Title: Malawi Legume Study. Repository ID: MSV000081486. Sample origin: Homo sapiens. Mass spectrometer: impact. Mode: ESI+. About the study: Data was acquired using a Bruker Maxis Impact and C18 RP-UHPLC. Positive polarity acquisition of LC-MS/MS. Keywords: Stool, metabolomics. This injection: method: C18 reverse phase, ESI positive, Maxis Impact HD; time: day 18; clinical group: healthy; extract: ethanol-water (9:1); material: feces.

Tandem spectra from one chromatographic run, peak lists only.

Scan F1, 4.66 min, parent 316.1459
316.145 10
304.172 4
304.095 2
303.171 29
299.051 2
258.066 14
242.071 4
240.058 21
225.131 2
224.059 5
222.045 11
214.075 2
204.032 4
200.068 3
196.161 2
196.065 2
181.107 14
180.103 100
178.055 2
160.036 2
150.067 2
150.023 3
149.061 11
139.096 3
138.093 2
124.076 11
121.093 2
120.082 3

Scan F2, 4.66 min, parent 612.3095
593.326 2
511.210 1
491.237 3
490.237 8
468.251 2
367.167 4
366.153 4
365.142 3
347.131 3
344.174 1
343.166 2
329.117 1
326.158 7
325.155 46
314.159 11
313.154 100
304.169 2
303.172 11
281.165 3
203.089 5
202.086 49
190.085 7
189.078 2
188.070 3
184.073 2
180.103 12
147.066 4
146.059 7

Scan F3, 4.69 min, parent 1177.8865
786.596 5
786.098 2
785.596 8
769.586 1
768.586 4
767.583 8
750.580 5
749.574 7
376.294 3
375.291 15
359.287 3
358.284 25
357.281 100
340.272 1
339.269 5
275.203 2
247.170 2
243.212 1
229.195 1
221.155 1
215.181 3
203.179 1
201.163 2
195.140 2
189.166 2
181.124 2
175.150 2
135.116 1

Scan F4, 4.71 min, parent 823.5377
823.541 58
815.859 7
758.425 6
676.307 6
622.256 6
593.304 6
468.271 23
467.270 100
450.254 6
449.255 50
437.279 6
435.247 8
432.250 7
431.250 49
428.081 7
414.241 13
413.236 36
395.227 11
358.283 15
357.279 19
318.198 7
303.173 15
274.263 6
234.123 8
227.175 9
195.142 6
180.105 9
163.145 6

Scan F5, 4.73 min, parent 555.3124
555.309 100
553.296 24
549.275 5
537.262 7
470.243 5
457.302 5
451.661 4
437.272 4
430.197 5
333.213 8
297.168 6
274.116 6
251.187 5
189.167 4
183.063 8
180.101 5
171.118 6
164.923 6
164.055 5
163.071 4
161.135 5
157.046 5
145.100 6
144.100 8
133.103 5
122.029 12
119.086 8
85.028 12

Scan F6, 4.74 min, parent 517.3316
499.312 8
495.261 19
483.299 10
482.299 18
481.297 92
481.203 9
467.267 47
464.295 31
463.287 100
432.242 11
431.249 21
402.342 15
401.345 35
400.329 10
399.329 12
383.334 39
366.317 12
365.323 24
299.135 8
254.196 7
203.180 11
185.140 10
175.155 9
159.117 12
149.135 8
145.103 7
135.117 8
131.088 11

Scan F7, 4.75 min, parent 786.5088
786.508 100
759.920 8
747.182 9
690.054 8
655.429 11
655.385 8
542.350 9
493.324 9
450.271 8
414.244 8
396.233 11
374.287 9
373.294 11
373.269 15
371.107 8
368.164 8
355.677 10
355.266 9
315.183 8
315.157 9
298.154 11
274.192 8
242.185 7
189.164 8
170.060 10
159.092 35
150.856 8
129.104 45

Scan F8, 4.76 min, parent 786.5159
786.518 100
777.091 10
711.112 9
706.787 10
655.414 16
637.450 10
593.826 10
559.370 21
555.274 14
543.172 11
542.333 9
516.299 10
470.485 9
414.250 9
396.225 10
374.285 9
373.283 24
345.216 9
315.184 52
298.988 10
298.160 33
256.110 12
233.075 10
217.140 9
164.091 9
160.098 9
141.065 9
129.103 33

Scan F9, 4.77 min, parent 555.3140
555.313 100
553.292 18
553.251 5
513.569 3
472.318 3
428.286 5
413.235 3
412.179 3
334.207 6
333.209 12
319.235 3
302.933 3
276.141 3
274.112 6
231.183 3
223.162 3
203.119 3
163.153 3
148.100 3
145.102 3
142.938 4
137.054 3
133.104 5
130.087 4
124.077 4
105.037 3
85.028 15
81.071 6

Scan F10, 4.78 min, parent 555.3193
555.312 100
553.302 20
513.231 3
511.191 3
503.140 3
450.958 3
443.295 4
421.290 3
413.239 3
340.219 3
334.250 3
333.210 11
290.898 3
274.124 3
269.156 4
257.112 3
249.190 3
244.137 4
203.179 3
183.068 6
160.044 3
146.118 3
133.106 5
131.039 3
130.089 6
123.988 3
85.028 16
81.075 3

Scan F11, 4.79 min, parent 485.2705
483.407 14
483.278 9
465.289 8
465.242 9
463.773 8
429.304 9
426.210 9
411.296 7
404.357 7
391.432 7
391.273 8
344.898 8
344.083 7
339.256 11
335.070 8
305.102 9
299.145 18
281.123 9
262.131 9
197.129 7
196.131 8
162.113 100
140.139 7
124.021 8
113.961 7
107.091 12
97.108 10
88.042 8

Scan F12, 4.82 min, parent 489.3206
489.319 100
487.320 4
487.250 3
486.817 3
486.324 5
486.273 4
477.809 3
477.305 3
472.310 9
471.306 31
465.250 5
464.212 3
446.333 3
443.318 3
441.275 3
432.289 3
428.325 9
427.323 21
414.305 3
413.300 5
355.263 5
329.173 2
322.720 2
284.115 2
220.056 3
164.120 3
162.116 3
161.036 3

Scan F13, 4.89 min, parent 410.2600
410.260 76
402.257 12
402.223 8
401.759 27
401.251 69
393.260 14
393.216 15
392.745 39
392.250 71
391.287 8
375.276 11
374.279 24
373.274 100
356.269 26
355.263 81
338.258 14
337.258 28
271.226 13
217.158 8
213.171 9
203.150 10
199.146 11
177.133 8
173.136 20
159.119 9
133.098 15
125.096 7
85.031 8

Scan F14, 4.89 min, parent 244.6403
242.136 11
236.140 15
234.134 6
233.127 51
232.105 7
226.126 5
224.127 100
224.083 7
215.119 53
215.004 7
210.894 5
206.128 9
201.121 8
195.105 5
189.126 7
189.062 5
178.106 14
177.093 6
173.049 5
167.098 7
159.117 14
155.089 5
151.085 9
148.068 5
131.002 9
129.066 7
121.103 5
95.090 6

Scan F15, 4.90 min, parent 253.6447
251.140 3
245.142 5
242.139 6
233.131 35
233.089 3
231.130 3
224.238 4
224.126 100
217.128 3
215.897 4
215.122 36
206.121 8
202.103 3
199.148 3
196.111 4
187.109 5
178.101 5
173.092 3
169.098 3
168.102 3
161.135 2
160.085 3
149.135 3
143.086 5
123.076 3
119.087 3
95.085 2
91.055 3

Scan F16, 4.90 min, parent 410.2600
410.260 87
402.254 11
401.759 15
401.258 79
392.756 43
392.249 53
391.286 14
374.273 17
373.276 93
356.268 23
355.264 100
345.096 9
338.256 9
337.251 19
319.239 12
309.259 9
247.173 17
240.238 8
227.180 11
209.133 12
207.134 9
205.171 9
203.150 9
192.082 8
159.120 26
157.102 9
135.120 13
95.085 9

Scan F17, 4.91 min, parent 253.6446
242.133 9
236.227 7
236.135 5
234.130 7
233.133 61
231.282 10
231.135 10
228.135 6
226.171 6
224.238 6
224.127 100
219.215 5
219.031 5
215.259 5
215.118 22
214.123 8
210.127 17
206.114 7
196.115 13
196.094 5
195.108 5
194.107 5
187.109 7
169.073 9
145.105 5
143.084 5
85.031 7
83.049 6

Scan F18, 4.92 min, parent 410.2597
401.265 83
392.761 66
392.252 37
391.279 45
376.297 32
375.275 74
374.274 34
373.277 49
373.200 38
358.284 52
357.279 100
356.264 56
355.269 71
337.710 43
271.232 70
271.203 32
268.912 37
267.101 48
229.207 33
190.912 44
189.137 39
176.159 38
172.951 37
162.140 34
161.131 48
130.065 30
120.082 34
99.025 35

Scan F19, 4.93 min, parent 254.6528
245.132 16
243.077 18
237.244 12
236.135 18
233.134 46
229.029 11
225.135 57
224.261 17
224.126 100
216.126 12
205.121 13
203.096 14
187.040 13
177.041 14
174.137 11
172.099 20
137.055 14
135.117 13
124.041 14
121.101 16
113.974 16
107.086 12
99.989 14
95.085 17
92.063 13
89.058 13
85.062 11
83.086 22

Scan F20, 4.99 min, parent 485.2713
485.271 27
483.267 4
467.273 4
455.163 3
454.747 3
453.201 3
430.016 3
429.321 4
426.200 5
426.161 4
407.301 3
404.155 3
389.095 3
342.178 4
332.938 3
324.163 6
318.075 4
284.201 4
224.995 3
207.046 3
172.103 3
169.105 3
163.119 14
162.113 100
158.078 3
147.115 3
103.038 3
95.064 3

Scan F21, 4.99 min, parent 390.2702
388.411 24
388.171 28
373.282 26
365.214 30
356.242 27
356.190 25
355.261 70
342.994 36
337.252 44
321.066 24
318.238 27
277.069 34
257.045 29
213.127 27
201.172 27
187.155 28
171.126 23
149.061 33
144.100 33
135.116 24
128.055 26
124.079 25
123.125 45
111.071 25
107.088 30
87.036 28
85.027 100
79.052 24

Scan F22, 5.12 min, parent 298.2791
298.275 11
296.674 6
286.147 7
282.274 10
282.238 6
281.269 16
280.723 8
280.263 100
262.258 8
253.115 6
251.253 6
250.935 14
250.256 15
248.935 8
241.037 8
237.073 6
217.138 9
210.925 8
189.163 6
183.028 8
165.129 6
165.090 8
163.054 9
155.141 7
131.076 9
115.061 6
108.087 7
95.084 6

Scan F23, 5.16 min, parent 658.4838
654.318 11
637.207 9
636.351 11
632.339 10
613.211 11
611.247 9
574.235 11
558.193 9
543.292 12
491.364 9
449.259 8
445.132 9
436.999 9
427.355 8
426.308 11
369.038 10
349.250 9
339.273 9
291.214 11
288.070 14
258.149 10
233.178 31
213.965 8
176.134 12
175.132 42
146.095 10
117.092 100
115.076 14

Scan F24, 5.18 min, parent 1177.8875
787.603 5
786.599 17
785.595 32
767.586 1
749.574 2
393.302 2
376.295 2
375.292 10
359.287 3
358.284 26
357.281 100
339.270 3
275.202 2
257.229 1
247.171 2
243.212 1
229.196 1
221.155 1
215.181 2
201.165 1
195.139 2
189.165 1
181.124 1
175.150 2
161.134 1

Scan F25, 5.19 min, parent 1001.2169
842.553 4
841.559 8
806.538 8
806.076 5
805.534 18
805.073 19
804.571 19
796.567 8
796.065 13
795.565 11
787.531 7
787.060 7
786.554 7
612.433 6
611.934 10
611.431 21
467.271 9
450.262 10
449.260 48
434.300 5
433.294 8
431.249 19
416.286 10
415.284 33
413.241 8
358.285 23
357.281 100
275.203 4

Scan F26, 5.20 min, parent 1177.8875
787.601 4
786.598 16
785.594 30
767.584 1
749.573 1
393.302 2
376.295 2
375.291 11
359.287 3
358.284 25
357.281 100
339.271 3
321.259 1
275.203 2
247.172 2
243.213 1
221.155 1
215.182 2
201.166 2
195.140 2
189.164 1
175.149 2

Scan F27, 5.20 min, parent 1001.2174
841.548 8
823.536 6
807.569 6
806.537 11
806.077 7
805.534 20
805.074 16
804.566 19
797.071 6
796.568 8
796.063 9
795.565 15
787.523 8
787.057 7
612.434 6
611.933 16
611.428 23
467.270 12
450.260 13
449.259 56
433.293 14
431.248 23
416.287 15
415.284 65
413.239 8
358.285 35
357.281 100
275.198 5

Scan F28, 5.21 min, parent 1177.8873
787.603 5
786.596 16
785.595 34
767.586 2
749.573 1
393.299 2
376.295 3
375.292 11
359.288 3
358.284 25
357.280 100
339.268 4
275.203 3
261.184 1
257.227 1
247.171 2
215.182 1
201.168 1
195.139 2
181.123 1
175.149 1

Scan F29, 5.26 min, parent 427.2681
427.269 4
425.308 4
413.119 3
410.744 4
408.249 17
365.204 7
306.842 4
287.260 3
286.243 22
285.243 100
277.090 4
275.198 3
265.223 3
257.209 6
254.934 3
254.248 6
238.011 4
229.212 3
228.980 4
216.068 12
211.211 7
208.080 3
189.129 3
149.013 4
143.079 3
135.124 4
127.086 4
85.104 7

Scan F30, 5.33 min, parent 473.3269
473.326 100
471.312 95
469.147 9
455.250 9
449.254 16
447.245 13
434.150 13
433.962 10
426.128 9
415.236 12
405.170 18
403.020 8
387.441 9
372.277 8
364.073 7
343.788 9
331.171 8
250.154 9
240.057 8
239.096 8
233.083 11
229.119 8
203.094 7
202.016 8
194.880 9
173.021 10
162.111 8
140.072 10

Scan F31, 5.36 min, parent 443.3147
443.314 100
441.372 19
425.366 8
424.364 18
423.366 9
398.965 8
371.228 7
367.296 9
355.086 8
322.111 8
300.262 27
299.261 25
279.100 7
233.093 11
231.091 12
227.163 8
219.215 12
204.165 7
203.183 16
201.164 11
197.016 8
191.189 13
183.051 7
171.116 9
163.147 9
133.104 12
122.104 7
111.085 8

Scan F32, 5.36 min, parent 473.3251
473.328 100
471.448 5
471.360 7
471.308 16
470.352 8
455.282 4
454.358 6
454.160 5
449.258 6
447.233 5
444.517 6
443.114 5
417.323 4
409.198 7
395.115 5
384.184 5
383.789 5
364.835 8
357.226 5
357.192 5
336.119 6
312.269 7
263.162 4
241.200 8
231.150 4
172.998 5
150.937 5
82.943 5

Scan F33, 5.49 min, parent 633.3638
633.356 100
631.285 14
603.011 8
594.192 9
567.005 10
563.978 9
507.240 8
497.911 10
491.292 9
489.249 10
348.105 9
347.771 11
337.106 28
332.131 8
324.296 7
274.108 11
264.278 7
234.160 9
216.182 8
215.184 9
215.122 7
204.112 10
173.082 9
161.132 9
149.134 10
135.120 14
86.033 8
85.027 11

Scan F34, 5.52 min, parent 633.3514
633.357 100
631.350 8
619.583 7
575.260 8
565.209 8
552.534 7
533.164 7
520.284 7
493.286 8
472.755 7
385.149 9
337.101 9
286.139 7
282.285 9
282.143 7
280.056 11
225.179 11
211.127 9
183.066 12
182.088 9
149.130 12
144.102 13
130.091 9
122.032 15
120.092 7
119.090 7
93.069 10
85.029 11

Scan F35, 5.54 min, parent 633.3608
633.361 100
631.352 14
591.242 10
587.945 9
557.268 9
537.359 10
509.353 10
501.230 14
388.242 10
366.135 10
340.045 13
337.107 29
337.039 10
311.191 10
299.947 9
213.956 9
203.122 10
195.115 14
191.139 12
185.030 9
181.105 9
149.027 9
144.103 28
134.999 10
119.087 18
105.069 9
85.023 18
81.070 9

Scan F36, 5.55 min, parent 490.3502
490.352 100
488.348 27
475.798 8
467.741 8
448.510 9
437.192 8
419.182 11
407.377 13
356.105 12
353.326 10
340.839 11
337.962 9
328.977 10
291.024 16
282.299 12
277.086 13
268.078 9
263.128 8
261.006 8
236.229 9
234.225 9
233.176 9
166.095 13
162.116 10
129.068 9
93.072 8
87.061 11
85.025 16

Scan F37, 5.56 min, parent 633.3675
633.359 100
614.414 8
612.036 8
601.655 9
551.282 9
527.305 11
500.129 9
478.124 7
471.214 7
350.653 8
345.143 9
337.109 19
336.095 11
301.122 10
276.109 10
274.080 9
267.123 9
261.119 9
248.916 8
247.172 9
225.143 10
222.010 8
204.044 9
135.115 9
130.089 9
118.034 9
83.050 8
79.053 10

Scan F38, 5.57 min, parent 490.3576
490.356 100
488.336 42
488.283 20
487.238 20
468.172 10
460.206 8
456.244 9
439.196 10
437.185 10
423.814 17
422.065 10
420.182 11
401.179 16
302.306 10
298.218 11
291.174 20
210.131 10
187.087 8
165.093 9
162.112 14
145.049 8
140.108 11
139.102 9
129.081 9
125.117 8
125.004 12
121.102 8
85.029 22

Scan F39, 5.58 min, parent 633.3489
614.942 27
524.849 34
476.395 27
470.491 29
406.486 30
362.802 26
337.109 100
334.954 42
325.052 38
322.271 39
302.301 34
282.275 26
263.091 43
224.058 34
222.917 28
220.063 26
213.947 25
209.083 35
194.889 39
192.888 28
184.077 25
174.995 35
162.034 28
157.053 26
147.106 25
130.089 67
129.072 34
122.026 25

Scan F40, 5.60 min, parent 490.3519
490.352 100
488.344 19
488.293 9
487.314 8
466.177 7
454.378 9
451.152 9
442.189 7
437.198 7
419.181 9
409.835 7
385.148 8
373.138 7
370.923 9
367.157 9
311.224 8
291.974 7
204.127 9
194.107 8
184.074 15
183.867 9
169.897 7
163.154 7
121.103 8
95.088 17
93.072 17
85.030 16
81.070 7

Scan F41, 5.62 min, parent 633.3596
633.357 100
631.243 6
593.061 7
553.609 7
513.555 8
479.171 6
413.114 5
411.237 7
410.946 5
393.175 7
369.842 8
362.893 7
356.151 5
337.106 13
322.244 7
241.926 7
181.060 6
180.981 6
180.098 6
172.951 5
170.111 6
164.030 6
131.091 6
130.083 15
130.051 6
122.013 6
109.101 5
85.025 6

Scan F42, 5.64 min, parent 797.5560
795.545 100
795.441 11
788.412 7
779.301 8
762.528 7
761.537 20
744.528 14
743.522 8
639.386 10
610.389 8
541.219 8
527.276 7
524.231 7
471.513 8
452.733 6
410.134 6
389.267 8
389.090 8
355.266 7
353.254 18
347.215 12
329.211 10
311.191 9
285.266 8
264.231 6
236.081 6
219.115 8
142.939 34

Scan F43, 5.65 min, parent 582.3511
579.395 6
539.250 6
538.017 4
414.388 4
380.198 3
366.227 4
357.278 7
348.215 7
347.212 67
347.157 4
330.209 18
329.201 100
313.278 3
312.196 14
311.191 73
311.155 8
293.175 4
277.236 5
275.222 4
255.060 3
247.165 3
231.992 4
209.077 3
208.064 11
190.051 9
162.056 8
146.061 13
121.099 3

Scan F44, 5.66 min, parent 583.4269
583.428 100
581.352 2
435.718 2
357.282 4
348.212 13
347.213 44
346.198 2
331.209 3
330.206 16
329.259 2
329.200 68
327.273 2
315.137 1
313.192 2
312.195 19
311.191 69
294.184 4
293.183 16
282.280 2
279.128 2
270.181 1
221.156 3
208.063 16
195.109 2
190.052 4
162.057 6
148.040 2
140.073 2

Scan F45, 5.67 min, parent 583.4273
583.426 100
534.434 3
450.728 3
357.291 9
348.217 17
347.210 48
331.749 4
330.207 7
329.201 69
326.819 3
322.156 4
312.193 18
311.190 69
309.067 4
294.179 4
293.177 12
254.250 3
249.185 4
231.199 4
215.173 3
208.062 30
203.107 4
197.069 4
183.143 3
164.921 5
163.061 3
162.056 11
136.073 4

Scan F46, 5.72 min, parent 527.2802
527.277 24
525.369 8
525.031 11
487.106 9
473.032 10
433.059 8
418.498 12
402.077 9
396.997 6
385.352 8
353.319 10
342.314 8
341.303 35
341.241 7
295.224 7
293.108 8
215.033 7
173.019 11
159.010 6
156.104 7
155.006 8
144.101 6
142.940 100
142.028 8
132.072 7
130.049 7
113.135 10
98.985 6

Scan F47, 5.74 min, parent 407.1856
407.187 100
399.165 6
397.145 15
391.213 7
388.095 7
384.866 9
377.130 6
371.295 8
364.035 12
347.173 7
346.742 14
335.198 6
330.201 7
330.157 6
320.206 7
310.043 8
289.035 11
267.221 7
253.111 10
248.976 7
227.077 7
207.170 7
206.984 8
187.086 9
166.089 6
129.067 9
117.067 10
80.071 13

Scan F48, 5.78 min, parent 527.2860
527.292 16
525.484 7
509.287 4
496.953 5
494.268 5
486.230 5
462.072 6
422.281 6
420.261 6
385.276 4
377.142 7
375.815 5
355.301 4
341.309 18
335.975 5
302.100 5
301.020 5
294.028 5
289.168 4
281.113 5
280.005 6
277.013 7
267.266 5
242.053 6
160.950 5
155.105 6
142.941 100
142.026 8

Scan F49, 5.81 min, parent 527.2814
527.280 44
524.368 10
503.244 5
486.915 5
461.497 6
453.014 5
421.272 8
361.100 6
354.301 6
341.306 26
339.293 9
327.946 7
248.911 5
244.218 5
187.040 5
186.016 6
173.009 6
167.077 5
160.939 5
156.896 6
144.938 5
142.939 100
142.052 5
140.978 7
137.095 5
123.083 7
115.960 6
107.055 9

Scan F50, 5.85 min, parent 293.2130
293.210 100
268.170 9
265.001 7
256.138 6
232.170 8
231.969 7
168.112 7
162.118 7
158.966 5
156.993 12
154.076 7
151.111 5
151.018 7
150.111 11
135.083 6
107.087 7
84.081 6

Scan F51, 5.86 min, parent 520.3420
520.336 100
504.323 11
502.326 9
486.066 7
483.433 16
480.071 13
454.318 13
431.204 7
375.223 8
360.681 9
341.133 8
339.295 11
299.112 7
261.115 8
258.160 8
246.913 6
238.122 7
220.005 6
218.090 6
201.172 8
195.956 9
193.964 10
184.075 88
180.152 7
172.943 8
162.111 9
130.088 6
104.105 34
